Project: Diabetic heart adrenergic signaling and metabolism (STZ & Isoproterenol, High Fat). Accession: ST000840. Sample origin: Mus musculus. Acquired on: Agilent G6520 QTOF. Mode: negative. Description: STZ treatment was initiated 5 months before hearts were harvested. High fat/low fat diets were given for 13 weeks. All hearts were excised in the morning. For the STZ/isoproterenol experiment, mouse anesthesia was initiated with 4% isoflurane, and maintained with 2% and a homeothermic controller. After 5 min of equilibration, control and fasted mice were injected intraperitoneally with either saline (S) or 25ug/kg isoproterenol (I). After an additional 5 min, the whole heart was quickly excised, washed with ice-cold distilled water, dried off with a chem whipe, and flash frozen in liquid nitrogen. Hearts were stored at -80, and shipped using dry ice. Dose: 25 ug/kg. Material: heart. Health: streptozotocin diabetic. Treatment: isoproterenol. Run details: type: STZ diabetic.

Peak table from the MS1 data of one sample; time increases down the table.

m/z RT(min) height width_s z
503.252 1.69 8.2e2 7 -
180.918 1.69 8.1e2 14 -
136.929 1.71 8.7e2 13 -
174.050 1.71 8.3e2 13 -
141.009 1.72 2.8e3 15 -
136.885 1.72 1.2e3 32 -
872.525 1.72 1.1e3 12 -
349.100 1.72 9.3e2 8 -
198.884 1.72 8.7e2 14 -
813.497 1.74 9.0e2 8 1
246.887 1.74 8.3e2 13 -
160.834 1.74 8.3e2 19 -
875.491 1.74 8.1e2 33 -
197.798 1.76 1.9e3 17 -
355.098 1.76 1.4e3 11 -
116.961 1.76 1.2e3 6 -
204.903 1.76 1.0e3 13 -
199.796 1.76 8.5e2 13 -
523.271 1.79 1.1e3 7 -
417.063 1.79 8.0e2 12 -
467.200 1.81 1.7e3 6 -
521.252 1.81 1.4e3 7 -
470.231 1.81 1.0e3 11 -
263.103 1.81 1.0e3 5 -
573.294 1.81 8.6e2 13 -
701.472 1.82 2.9e3 10 1
469.213 1.82 1.8e3 15 -
681.544 1.82 1.7e3 9 -
517.204 1.84 3.1e3 17 -
509.247 1.84 1.9e3 10 -
491.210 1.84 1.5e3 12 -
277.047 1.84 1.3e3 5 -
585.193 1.84 1.1e3 8 -
575.306 1.86 3.3e3 21 1
551.294 1.86 2.4e3 7 -
493.202 1.86 2.2e3 22 -
601.304 1.86 1.5e3 8 -
600.494 1.86 1.3e3 16 -
488.263 1.86 1.2e3 19 -
607.323 1.86 1.2e3 11 -
658.546 1.86 1.1e3 7 -
623.300 1.86 1.1e3 15 -
593.323 1.86 1.0e3 16 -
631.504 1.86 8.0e2 11 -
577.318 1.87 3.6e3 19 -
506.303 1.87 2.1e3 14 -
458.223 1.87 1.9e3 18 -
491.204 1.87 1.8e3 10 -
540.304 1.87 1.7e3 16 -
277.049 1.87 1.5e3 10 -
492.226 1.87 1.3e3 12 -
693.955 1.87 1.2e3 13 -
485.256 1.87 1.2e3 5 -
423.134 1.87 1.2e3 5 -
545.275 1.87 9.5e2 9 -
497.224 1.87 8.5e2 12 -
459.238 1.89 3.8e3 18 -
455.204 1.89 2.6e3 19 -
421.129 1.89 2.5e3 19 -
505.274 1.89 2.4e3 12 -
596.282 1.89 2.0e3 20 1
586.327 1.89 1.7e3 15 -
539.207 1.89 1.5e3 11 -
603.940 1.89 1.5e3 36 -
564.296 1.89 1.3e3 8 -
541.203 1.89 1.2e3 8 -
547.286 1.89 1.2e3 15 -
663.289 1.89 1.1e3 6 -
1123.615 1.89 9.0e2 14 -
498.218 1.89 9.0e2 16 -
1024.539 1.89 8.9e2 6 -
545.286 1.89 8.7e2 14 -
507.235 1.91 4.2e3 19 -
528.291 1.91 3.9e3 21 -
483.233 1.91 3.9e3 17 1
508.245 1.91 3.6e3 10 -
434.225 1.91 3.3e3 18 -
494.304 1.91 2.7e3 16 1
431.206 1.91 2.3e3 11 -
503.204 1.91 2.2e3 18 -
630.511 1.91 2.0e3 13 -
441.258 1.91 1.8e3 17 -
503.274 1.91 1.5e3 10 -
976.543 1.91 1.5e3 10 1
1048.536 1.91 1.5e3 16 1
672.544 1.91 1.2e3 10 -
1097.600 1.91 1.0e3 15 -
819.593 1.91 1.0e3 16 -
509.327 1.91 9.4e2 8 -
788.518 1.91 8.5e2 15 -
1062.548 1.91 8.5e2 10 -
977.536 1.91 8.2e2 7 -
531.288 1.92 4.2e3 20 -
152.989 1.92 3.2e3 18 -
508.239 1.92 3.0e3 20 -
542.302 1.92 2.6e3 16 -
460.242 1.92 2.5e3 13 -
495.211 1.92 2.5e3 15 -
574.296 1.92 2.1e3 19 -
453.283 1.92 1.7e3 12 -
263.108 1.92 1.7e3 6 -
278.115 1.92 1.6e3 19 -
1000.537 1.92 1.5e3 12 1
411.248 1.92 1.3e3 20 -
479.287 1.92 1.3e3 14 -
520.312 1.92 1.2e3 8 -
314.089 1.92 1.2e3 16 -
455.296 1.92 1.2e3 10 -
278.210 1.92 1.1e3 8 -
60.990 1.92 9.5e2 23 -
588.268 1.92 9.5e2 9 -
180.011 1.92 9.1e2 12 -
704.588 1.92 8.3e2 8 -
366.233 1.92 8.2e2 9 -
242.166 1.94 3.7e3 17 -
581.939 1.94 3.1e3 18 -
550.295 1.94 2.7e3 17 -
508.316 1.94 2.0e3 16 -
341.200 1.94 1.8e3 13 -
892.579 1.94 1.5e3 17 1
118.897 1.94 1.1e3 13 -
1169.603 1.94 1.1e3 16 1
1121.608 1.94 1.1e3 13 1
828.966 1.94 1.1e3 41 -
564.308 1.94 1.1e3 11 -
593.549 1.94 1.1e3 15 -
597.281 1.94 1.1e3 13 -
514.282 1.94 1.1e3 15 -
146.074 1.94 1.0e3 17 -
693.949 1.94 9.8e2 35 -
399.264 1.94 9.7e2 11 -
497.231 1.94 9.3e2 11 -
117.035 1.94 8.2e2 12 -
642.322 1.94 8.2e2 10 -
585.328 1.96 3.3e3 18 -
657.535 1.96 2.7e3 15 -
298.263 1.96 2.1e3 14 -
514.213 1.96 1.8e3 12 -
539.328 1.96 1.7e3 16 -
112.045 1.96 1.5e3 18 -
590.276 1.96 1.2e3 14 -
357.919 1.96 1.1e3 19 -
652.546 1.96 1.0e3 9 -
533.360 1.96 1.0e3 8 -
669.556 1.96 9.4e2 11 -
705.968 1.96 9.2e2 17 -
474.367 1.96 9.1e2 11 -
395.242 1.96 9.0e2 11 -
153.083 1.96 8.6e2 10 -
277.205 1.97 4.5e3 15 -
542.308 1.97 2.1e3 6 -
553.187 1.97 2.0e3 20 -
322.262 1.97 1.9e3 13 -
265.242 1.97 1.5e3 9 -
308.275 1.97 1.4e3 8 -
324.273 1.97 1.3e3 11 -
538.313 1.97 1.1e3 8 -
591.302 1.97 9.2e2 16 -
390.250 1.99 4.3e3 11 -
305.235 1.99 4.1e3 17 1
629.490 1.99 3.7e3 4 -
157.115 1.99 3.6e3 16 -
592.545 1.99 3.0e3 16 -
269.233 1.99 2.1e3 11 -
326.294 1.99 2.0e3 14 -
662.264 1.99 2.0e3 14 -
402.278 1.99 2.0e3 7 -
817.607 1.99 1.9e3 11 -
672.533 1.99 1.6e3 7 1
343.212 1.99 1.3e3 10 -
324.277 1.99 1.2e3 8 -
698.501 1.99 1.0e3 14 -
239.155 1.99 9.9e2 11 -
357.261 1.99 9.5e2 9 -
638.279 1.99 9.1e2 17 -
587.322 1.99 8.3e2 13 -
239.227 2.01 4.0e3 15 -
307.251 2.01 3.0e3 16 -
227.191 2.01 3.0e3 14 -
632.574 2.01 1.5e3 14 1
794.549 2.01 1.4e3 15 -
313.236 2.01 1.2e3 5 -
443.120 2.01 9.4e2 21 -
473.205 2.02 3.8e3 20 1
644.572 2.02 2.9e3 15 1
660.239 2.02 2.5e3 22 1
144.038 2.02 2.0e3 20 -
529.292 2.02 1.8e3 9 -
403.287 2.02 1.7e3 8 -
122.037 2.02 1.7e3 8 -
345.269 2.02 1.6e3 14 -
649.611 2.02 1.2e3 11 -
593.333 2.02 8.1e2 12 -
134.041 2.04 2.2e3 16 -
263.106 2.04 1.9e3 13 -
265.100 2.04 1.7e3 19 -
460.250 2.04 1.7e3 4 -
144.040 2.04 1.4e3 10 -
614.277 2.04 1.4e3 17 -
793.284 2.04 1.1e3 11 -
